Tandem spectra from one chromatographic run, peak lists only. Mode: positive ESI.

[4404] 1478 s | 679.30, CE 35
> 647.18;999
> 522.10;927
> 643.17;562
> 464.11;203
> 490.12;189
> 629.12;148
> 661.08;126
> 507.99;91
> 611.15;78
> 603.09;55
> 401.22;50
> 526.20;41
> 371.23;40
> 619.12;39

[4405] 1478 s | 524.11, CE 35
> 348.13;999
> 347.11;608

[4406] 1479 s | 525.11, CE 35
> 349.08;999
> 347.09;476
> 348.09;438

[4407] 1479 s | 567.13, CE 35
> 319.07;999
> 548.94;245
> 361.08;84
> 413.07;76
> 427.06;44
> 225.14;32
> 531.03;31

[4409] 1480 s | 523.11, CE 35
> 347.13;999

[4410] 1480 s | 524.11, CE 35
> 348.08;999
> 347.09;589

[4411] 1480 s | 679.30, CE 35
> 647.14;999
> 522.22;971
> 643.09;538
> 464.17;192
> 490.20;175
> 629.15;164
> 661.13;123
> 611.22;116
> 603.22;62
> 508.13;57
> 619.08;41
> 371.11;35
> 587.12;32

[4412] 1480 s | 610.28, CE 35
> 449.29;999
> 398.31;993
> 448.23;593
> 397.24;513
> 578.28;374
> 195.11;172
> 437.13;124
> 366.28;105
> 365.21;99
> 369.23;90
> 436.17;87
> 368.10;75
> 577.43;73
> 236.21;69
> 196.17;52
> 593.23;48
> 237.23;45
> 592.37;40

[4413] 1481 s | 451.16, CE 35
> 209.03;999
> 433.11;764
> 133.26;667
> 191.17;535
> 407.55;435
> 229.30;387
> 395.82;369
> 415.08;278
> 420.48;271
> 431.01;248
> 136.10;225
> 391.19;199
> 403.60;195
> 425.11;193
> 443.00;188
> 195.05;182
> 173.38;177
> 433.84;170
> 428.76;169
> 137.16;157
> 352.54;150
> 442.38;139
> 303.29;135
> 193.03;134
> 132.21;125
> 319.25;113
> 365.61;107
> 317.35;106
> 432.38;105
> 149.25;105
> 424.30;101
> 342.33;98
> 312.31;96
> 131.48;84
> 369.15;79
> 387.02;75

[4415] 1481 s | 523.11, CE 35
> 347.11;999

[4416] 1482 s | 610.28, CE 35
> 398.23;999
> 449.23;946
> 448.18;630
> 397.19;617
> 578.25;355
> 366.25;135
> 195.10;130
> 437.10;127
> 369.30;84
> 436.14;76
> 368.36;75
> 196.19;74
> 365.20;69
> 236.07;67
> 592.13;59
> 593.31;55
> 577.15;54
> 224.16;34
> 337.24;31
> 237.19;31

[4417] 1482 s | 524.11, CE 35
> 348.11;999
> 347.13;419

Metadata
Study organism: Spinacia oleracea
MS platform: LTQ-FT (Thermo Fisher Scientific)
Run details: tissue: leaf; organism: Spinacia oleracea; cultivar: Kanaji
Data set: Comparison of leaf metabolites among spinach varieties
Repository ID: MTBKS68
